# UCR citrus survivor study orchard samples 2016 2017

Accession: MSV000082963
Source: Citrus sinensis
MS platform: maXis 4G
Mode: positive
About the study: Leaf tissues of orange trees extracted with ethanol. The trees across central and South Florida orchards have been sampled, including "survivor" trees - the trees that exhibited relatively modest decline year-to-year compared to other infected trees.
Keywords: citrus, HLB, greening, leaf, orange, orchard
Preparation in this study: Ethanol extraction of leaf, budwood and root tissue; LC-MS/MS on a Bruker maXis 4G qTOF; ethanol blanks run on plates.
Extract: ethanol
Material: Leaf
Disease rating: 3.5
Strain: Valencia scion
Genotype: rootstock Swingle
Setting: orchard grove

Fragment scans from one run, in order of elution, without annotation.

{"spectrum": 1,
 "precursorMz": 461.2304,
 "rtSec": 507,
 "masses": [97.0290,131.0875,159.1127,172.0320,211.0751,214.0807,215.0223,220.0660,225.1586,228.0539,232.1032,241.0947,253.1940,255.0863,259.0701,267.2972,281.1073,294.0721,299.1163,300.1144,301.1375,317.1820,322.1239,331.1233,335.2608,337.2781,395.1033,399.0306,409.1774,412.8304,425.1719,433.9461,439.1974,442.9563,445.2113,461.2300],
 "heights": [6,5,4,5,4,4,5,5,4,7,4,9,5,7,5,5,15,5,60,4,7,5,17,8,4,9,5,4,5,5,6,7,9,5,6,100]}

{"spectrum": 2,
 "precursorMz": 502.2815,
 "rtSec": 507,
 "masses": [91.0384,156.0346,170.9996,182.0362,213.0301,225.1602,229.0765,241.0559,247.0858,251.0369,279.0868,287.1152,291.8554,293.1384,297.0413,313.2690,316.0919,331.0773,332.8588,344.3264,347.0658,347.1032,349.1852,365.1669,365.6560,367.1784,367.8643,368.1818,374.1664,385.1778,411.8977,432.7495,453.1505,471.1454,472.1398,502.2802],
 "heights": [5,4,8,7,5,5,9,5,25,4,5,6,5,8,5,6,5,7,5,6,5,7,5,5,5,9,5,8,10,7,5,5,5,15,5,100]}

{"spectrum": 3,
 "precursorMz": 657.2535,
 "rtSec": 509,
 "masses": [324.0877,331.1010,352.9380,368.1849,379.0785,431.8619,439.1374,440.1862,441.1927,442.1904,448.9318,454.1549,467.1665,468.1770,469.1803,481.1589,485.1826,495.1973,497.1953,514.1856,525.2269,569.2374,570.1979,570.2498,592.2320,597.2379,598.2375,599.2424,600.1664,600.2388,601.2646,629.2314,629.2628,654.2866,655.3101,657.2569],
 "heights": [7,7,6,7,7,7,11,10,12,8,7,6,7,11,15,14,12,7,7,6,7,29,10,10,7,75,51,18,7,7,7,8,12,18,16,100]}

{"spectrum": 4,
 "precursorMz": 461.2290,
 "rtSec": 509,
 "masses": [100.9448,107.0828,136.1165,148.0476,149.0970,161.0152,167.0361,180.0240,183.0684,184.0428,195.0727,207.0155,228.0549,230.0890,259.1024,265.9018,281.1057,291.0762,299.1144,300.1252,317.1948,322.0882,337.2668,349.0999,373.0834,380.2006,394.6661,399.1568,404.8188,417.9123,417.9790,424.9774,431.3784,453.7131,459.2523,461.2303],
 "heights": [9,15,9,8,8,11,10,9,11,12,8,9,10,10,11,9,17,8,27,11,9,13,13,8,8,8,11,9,13,9,8,9,15,9,8,100]}

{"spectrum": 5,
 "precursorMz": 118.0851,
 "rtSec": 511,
 "masses": [117.9747,118.0850],
 "heights": [5,100]}

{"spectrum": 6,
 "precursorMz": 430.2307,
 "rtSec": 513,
 "masses": [99.0448,107.0793,145.0998,149.1280,229.0868,234.0757,245.0776,250.9464,273.1096,284.2142,288.1701,290.8944,296.0867,297.0968,308.0005,315.9110,328.8838,329.1401,335.0834,349.2059,360.3408,363.9572,364.1805,368.8827,370.8691,390.3984,390.8364,396.8592,399.0345,400.3661,413.2389,421.0642,421.2203,421.7228,422.2431,422.7266],
 "heights": [17,11,11,17,10,10,10,10,20,10,11,14,11,16,10,15,15,15,11,11,11,14,11,10,10,13,11,10,11,10,10,11,100,44,15,11]}

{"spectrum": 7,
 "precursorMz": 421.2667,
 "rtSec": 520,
 "masses": [123.0995,155.0095,183.0179,183.0415,186.0473,213.0552,222.9051,230.9623,238.0303,259.9626,260.0953,268.8738,279.1258,288.9178,293.1393,293.8568,304.9165,328.8973,349.8523,350.8989,355.0522,355.2025,357.9443,359.8749,374.8878,375.2359,375.9433,377.8518,380.0900,389.0955,390.9439,391.0537,404.1176,405.2340,418.6714,419.1453],
 "heights": [8,35,5,100,8,6,8,7,6,9,6,6,7,8,11,6,11,8,7,9,8,11,7,6,12,7,8,8,6,12,7,9,6,9,13,13]}

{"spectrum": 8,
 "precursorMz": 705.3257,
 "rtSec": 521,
 "masses": [475.2178,535.2346,607.2509,608.2612,609.2648,610.2704,705.3282],
 "heights": [9,5,7,100,34,5,12]}

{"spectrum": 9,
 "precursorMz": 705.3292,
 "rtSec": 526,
 "masses": [447.2167,475.2108,476.2148,503.2053,535.2399,549.2422,607.2543,608.2609,609.2648,610.2656,705.3337],
 "heights": [5,18,5,5,11,6,4,100,30,7,13]}

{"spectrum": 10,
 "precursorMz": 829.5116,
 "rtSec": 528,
 "masses": [135.0787,166.0435,175.0743,181.0909,205.1756,240.0018,271.1614,276.7796,286.1010,292.8550,301.0802,313.1900,319.2313,326.2134,335.2648,336.2489,375.2012,443.1910,472.9875,477.7945,535.2839,536.3084,541.6553,559.3318,587.4973,610.4604,618.7178,644.3524,648.4323,649.3589,726.6613,759.3970,761.5107,776.1963,817.5921,829.5109],
 "heights": [3,3,3,2,2,3,3,4,3,3,4,3,3,3,4,2,3,3,3,2,9,4,2,3,3,7,3,2,2,4,4,3,3,2,3,100]}

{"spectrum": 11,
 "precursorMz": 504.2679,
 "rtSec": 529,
 "masses": [119.0676,130.0656,131.0023,131.0877,158.0171,163.1446,173.0211,174.0873,190.9657,221.2751,233.7899,236.1574,255.0846,260.0881,261.0997,261.1457,267.0496,281.0942,285.0995,287.1132,303.1119,307.0864,347.9981,349.1543,367.1810,388.7116,449.2228,454.8618,455.2249,455.7314,468.3972,469.1673,487.1632,502.2266,502.2831,504.2666],
 "heights": [12,9,14,14,10,11,11,10,9,9,12,11,9,11,9,11,11,13,40,25,12,9,11,11,33,13,10,10,31,23,10,10,11,19,22,100]}

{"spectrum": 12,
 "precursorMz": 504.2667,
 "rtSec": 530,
 "masses": [195.1298,216.0862,243.0801,247.0820,267.0921,269.0995,270.1130,273.0976,274.1067,282.1895,285.1003,287.1177,306.0783,306.9614,331.1665,334.8633,335.1893,335.2625,349.1627,365.1609,365.6501,367.1058,367.1784,368.1372,387.8358,388.2016,427.5187,448.7310,455.2281,455.7310,456.2313,461.2545,501.2751,501.3301,502.4268,504.2641],
 "heights": [5,5,5,5,7,8,9,10,5,4,11,12,4,6,5,5,8,4,9,8,5,4,12,5,5,9,5,5,17,14,6,5,5,6,5,100]}

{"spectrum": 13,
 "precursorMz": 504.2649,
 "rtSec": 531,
 "masses": [236.1284,239.0952,245.0988,247.0818,249.0972,267.0869,269.1149,315.8231,317.1719,334.3074,339.0496,349.1673,354.2877,356.1280,365.1483,367.1802,368.1824,372.7978,390.8610,407.1079,423.7621,427.2313,427.9594,439.9160,446.7778,455.1907,455.2276,455.2543,455.7284,455.8195,456.2741,457.9649,474.2597,486.0281,502.2126,504.2688],
 "heights": [10,15,12,11,13,11,22,10,19,10,10,17,14,11,10,31,11,11,13,12,14,10,13,10,12,11,24,15,34,11,17,13,13,12,13,100]}

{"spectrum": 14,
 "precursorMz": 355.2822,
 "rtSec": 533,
 "masses": [93.0643,119.0875,126.0753,141.1082,145.1030,147.1185,175.1470,245.1641,245.2219,246.9554,247.2074,263.2337,288.1001,307.0567,314.8016,315.1008,330.8912,331.0588,331.2668,333.0962,337.8811,338.3471,351.1129,355.2775],
 "heights": [10,9,9,8,15,11,13,17,23,19,5,24,16,12,13,10,10,18,17,9,11,9,15,100]}

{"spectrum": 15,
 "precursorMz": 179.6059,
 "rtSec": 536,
 "masses": [81.0683,93.0690,133.0968,135.0773,136.0973,145.0706,151.0686,153.0870,158.0706,161.1239,165.0617,168.0963,177.1007,178.0965],
 "heights": [8,11,10,12,5,11,18,10,15,11,6,100,89,8]}

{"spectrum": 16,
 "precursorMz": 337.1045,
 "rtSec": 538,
 "masses": [107.0817,121.0984,144.9958,149.0994,159.0785,166.9886,168.0433,174.9906,177.0471,189.0019,190.0035,191.0351,197.0434,205.0525,208.2014,209.1052,210.9682,213.0231,213.0453,237.1016,238.9122,241.7873,245.0467,263.0202,266.0654,273.1124,283.1641,288.9292,295.9072,317.1809,318.1779,331.2171,334.1254,335.1467,335.1785,337.1042],
 "heights": [4,3,3,4,3,3,3,8,3,10,3,3,3,3,4,3,3,3,3,4,4,4,3,2,5,3,3,3,3,7,5,3,4,14,8,100]}

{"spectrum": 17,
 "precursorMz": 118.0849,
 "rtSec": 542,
 "masses": [86.0104,99.0546,116.0105,118.0855],
 "heights": [10,11,11,100]}

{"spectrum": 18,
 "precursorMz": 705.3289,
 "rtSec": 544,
 "masses": [475.2138,535.2324,550.2656,608.2635,609.1895,609.2714,610.2723],
 "heights": [9,14,4,100,4,37,6]}

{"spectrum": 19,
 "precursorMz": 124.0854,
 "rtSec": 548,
 "masses": [84.9591,94.0097,97.0658,113.9620,115.9631,124.0868],
 "heights": [24,8,4,10,4,100]}

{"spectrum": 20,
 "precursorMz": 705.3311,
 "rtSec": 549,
 "masses": [162.0648,223.1257,389.0663,432.7600,439.3218,457.8123,463.2132,475.2079,476.2077,477.2252,479.3224,490.2351,509.2526,522.2414,535.2352,536.2473,548.2328,549.2530,550.2543,565.2369,581.2712,595.6545,595.7480,606.2831,607.2400,608.2057,608.2661,609.2701,610.2751,617.2524,640.6423,687.3381],
 "heights": [6,5,5,6,5,6,4,14,6,5,6,4,5,5,7,4,4,7,4,5,5,4,5,5,9,11,100,52,8,4,5,4]}

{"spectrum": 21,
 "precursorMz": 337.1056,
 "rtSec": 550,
 "masses": [79.0523,132.0759,198.0193,219.9476,220.9595,221.9185,229.0789,236.8825,292.9481,294.1863,297.9307,299.0905,305.1068,313.1541,313.9572,315.1064,315.9117,316.9274,317.0371,321.8953,331.2144,332.3622,337.1022],
 "heights": [11,7,6,11,8,5,6,7,6,8,9,9,8,10,6,8,6,7,10,9,4,4,100]}

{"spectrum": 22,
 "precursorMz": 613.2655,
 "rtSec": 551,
 "masses": [143.0502,232.0630,291.1195,293.9837,347.1426,372.0530,383.1688,384.2120,385.0536,395.1447,409.2283,411.2072,418.2389,438.2057,439.2160,445.2443,455.2211,456.2087,469.2348,481.2339,483.2408,495.2274,497.8199,511.2247,527.2689,537.2620,547.2676,553.2517,561.7232,569.2791,570.2461,571.2559,572.2570,572.5232,592.3273,613.2651],
 "heights": [9,7,7,7,11,8,7,7,9,8,8,8,8,16,8,11,12,7,9,12,20,7,7,11,20,8,9,8,7,17,32,81,24,10,7,100]}

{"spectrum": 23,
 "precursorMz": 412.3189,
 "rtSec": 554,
 "masses": [84.0612,91.0519,93.0679,107.0891,121.0640,152.1048,163.1443,181.0314,190.1643,220.0822,225.8871,242.9265,251.9901,265.0755,291.1349,322.3764,330.8910,331.0468,331.2137,339.3940,346.2116,350.8731,356.0457,367.9553,368.8607,369.3734,369.8460,370.8911,371.9017,377.3404,384.8203,388.8835,390.1784,390.8863,395.3223,412.3196],
 "heights": [11,8,8,11,56,26,10,9,9,11,11,20,15,8,9,16,10,8,10,13,13,9,13,8,13,14,13,11,9,14,15,19,11,9,14,100]}

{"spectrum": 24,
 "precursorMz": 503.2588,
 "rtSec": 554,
 "masses": [85.0323,107.0843,109.1043,123.0533,135.1134,201.0515,220.9412,225.0455,240.9285,242.0732,246.9640,259.0998,329.4020,331.8845,335.2639,342.2906,349.6591,358.8222,364.1415,367.1856,373.1601,396.8860,416.7633,430.3483,441.8124,454.7940,487.3006,488.7908,491.6597,497.2935,499.0559,500.1319,500.3323,501.2577,501.3893,503.2619],
 "heights": [14,16,12,11,10,10,14,12,10,12,10,10,15,11,12,13,10,11,12,12,11,19,13,17,10,10,12,11,14,12,11,13,12,11,10,100]}

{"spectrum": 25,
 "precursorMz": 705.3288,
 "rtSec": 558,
 "masses": [475.2133,535.2347,607.2615,608.2635,609.2665,610.2725,705.3345],
 "heights": [10,12,9,100,40,9,5]}

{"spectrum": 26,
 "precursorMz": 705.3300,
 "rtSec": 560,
 "masses": [335.2538,475.2114,535.2382,548.2411,607.2588,608.2613,609.2651,610.2614,611.2781],
 "heights": [5,12,9,4,6,100,31,7,5]}

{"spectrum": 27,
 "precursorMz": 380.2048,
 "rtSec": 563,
 "masses": [79.0551,91.0563,97.0083,97.0290,103.0407,127.0627,129.0686,152.9583,158.9932,159.1156,165.0859,172.9692,185.0356,217.0744,244.0968,245.0841,263.1010,271.1586,281.1043,282.1160,299.0609,299.1167,300.1125,301.9270,306.2232,308.9031,309.2691,311.6983,313.1378,317.1776,318.1729,335.1898,335.2594,336.1913,342.8576,380.2034],
 "heights": [2,2,2,2,3,2,2,2,2,2,2,2,2,3,2,3,7,2,9,3,3,18,4,2,2,2,2,2,4,5,2,4,3,2,2,100]}

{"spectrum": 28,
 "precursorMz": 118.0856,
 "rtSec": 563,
 "masses": [96.9889,118.0853],
 "heights": [9,100]}

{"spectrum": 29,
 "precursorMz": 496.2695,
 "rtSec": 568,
 "masses": [81.0687,91.0359,189.0096,213.0817,231.0818,261.2236,277.2188,315.1611,317.1769,333.1764,334.1807,335.1878,335.2578,339.1815,349.1606,349.6615,351.1832,352.1874,391.3542,464.6830,487.2649,487.7684,488.2663,488.7703,493.2757,494.3899,496.2675],
 "heights": [4,10,6,4,5,4,6,12,10,20,7,7,9,5,14,6,13,7,5,5,100,33,21,6,6,5,16]}

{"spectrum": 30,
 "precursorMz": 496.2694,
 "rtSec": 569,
 "masses": [81.0718,93.0713,201.0812,259.2008,309.0517,317.1798,333.1707,335.1879,349.1631,351.1872,357.1544,454.2388,487.1760,487.2642,487.7641,488.2612,488.7579,494.2754,496.2689],
 "heights": [4,5,5,8,6,7,16,15,5,5,7,4,7,100,68,27,5,5,9]}

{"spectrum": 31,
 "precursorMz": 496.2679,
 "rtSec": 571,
 "masses": [145.0498,177.0051,259.2092,317.1809,333.1736,335.1883,336.1878,349.1541,351.1792,487.2625,487.7630,488.2687,488.7660,489.2539,496.2662],
 "heights": [5,4,4,9,16,9,6,6,4,100,39,12,7,4,11]}

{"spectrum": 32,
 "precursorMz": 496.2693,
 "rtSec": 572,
 "masses": [87.0432,119.0869,135.1171,140.9852,201.0028,223.1052,245.0238,287.9252,315.1671,317.1851,318.1807,333.1695,334.1757,335.1931,336.1914,349.1625,357.1515,473.2626,487.1739,487.2652,487.7663,488.2402,488.2726,488.7667,489.2712,493.7666,494.2773,496.2683],
 "heights": [5,4,5,5,7,4,5,6,7,17,4,19,9,18,4,6,5,5,7,100,65,6,7,5,5,5,4,23]}

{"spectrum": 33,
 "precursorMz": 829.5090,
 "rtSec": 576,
 "masses": [119.0832,161.1287,185.0415,198.9620,271.0663,276.1902,284.1186,294.2169,335.2569,350.0900,448.8854,450.2543,487.7645,490.7454,507.4025,508.3826,511.1504,519.2855,520.2809,551.2776,552.2817,580.6785,592.2668,605.3852,610.4521,629.4659,643.7208,650.5237,707.1610,734.7368,772.5159,783.3146,826.5204,826.9934,827.4420,829.5095],
 "heights": [1,1,2,1,2,1,1,1,2,1,1,2,1,2,3,1,1,9,2,4,1,1,1,1,1,2,2,2,2,1,1,1,2,2,1,100]}

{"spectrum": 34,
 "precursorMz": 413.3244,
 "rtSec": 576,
 "masses": [83.0856,93.0255,109.0979,159.1176,171.1105,189.0873,206.1971,228.0425,231.0918,233.1793,241.0882,288.1475,293.8250,301.8279,309.2014,315.9708,317.1782,320.1925,327.1792,337.1481,341.8727,348.8695,350.8979,351.2018,354.8637,380.3227,385.2486,388.8883,389.1870,393.7470,394.3721,406.2304,411.1620,411.3627,413.3261],
 "heights": [3,9,3,5,11,7,3,6,6,5,3,5,5,5,5,4,3,5,3,4,6,6,4,5,6,4,5,3,5,4,3,4,5,3,100]}

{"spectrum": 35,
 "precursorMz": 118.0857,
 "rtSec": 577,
 "masses": [116.9689,117.9577,117.9758,118.0571,118.0857],
 "heights": [15,19,6,5,100]}

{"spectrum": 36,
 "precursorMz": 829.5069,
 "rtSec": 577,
 "masses": [130.0362,135.1030,160.1275,191.1806,276.2030,332.2403,335.2588,349.2430,361.2495,367.1755,390.3531,399.0443,423.2351,451.9597,452.8883,454.1882,507.3959,517.6973,519.2939,520.2911,551.2925,552.2830,558.5366,574.9999,606.1124,610.4617,617.7378,640.8407,667.4591,719.9879,743.4529,793.1044,826.5237,827.0034,827.4950,829.5089],
 "heights": [2,2,1,1,2,1,4,2,2,2,2,2,3,2,1,2,3,1,6,3,4,4,1,2,2,2,2,2,2,2,2,2,3,3,3,100]}

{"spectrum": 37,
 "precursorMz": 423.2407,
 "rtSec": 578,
 "masses": [93.0670,109.1092,124.0866,177.0083,183.0705,190.9612,195.0713,201.1315,216.0675,221.1912,284.1285,289.1069,294.0913,317.1776,330.2237,331.1571,333.2242,335.1919,336.9029,348.9518,349.1736,350.1698,362.7293,367.1867,368.1750,368.2079,373.7476,374.2000,374.7165,379.2179,397.1259,403.7326,412.8214,414.2255,421.4023,423.2371],
 "heights": [10,5,5,5,5,6,5,5,7,5,15,6,5,7,7,7,6,6,5,5,24,6,5,11,6,5,6,16,8,7,5,5,6,5,5,100]}

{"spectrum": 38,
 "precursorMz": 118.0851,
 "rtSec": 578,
 "masses": [97.0260,118.0858],
 "heights": [9,100]}

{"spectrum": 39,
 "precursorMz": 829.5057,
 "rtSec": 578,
 "masses": [145.0985,153.0900,159.1187,189.1667,239.2381,244.1205,249.2102,315.1013,316.2063,322.2216,355.9902,357.2330,367.1788,395.1984,477.8603,518.9913,519.2894,520.3024,527.3125,551.2106,551.2823,552.2928,628.4642,628.7131,634.3558,639.7310,707.1455,761.9683,774.1856,826.2611,826.5149,826.6084,826.9072,826.9934,827.0208,829.5068],
 "heights": [2,2,2,3,3,2,2,2,2,2,2,2,2,2,2,2,2,4,2,3,5,3,3,2,2,2,2,2,2,2,2,2,2,2,2,100]}

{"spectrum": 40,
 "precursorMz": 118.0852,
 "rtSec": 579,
 "masses": [116.9620,117.0746,117.9589,117.9782,118.0668,118.0850],
 "heights": [7,7,4,14,15,100]}
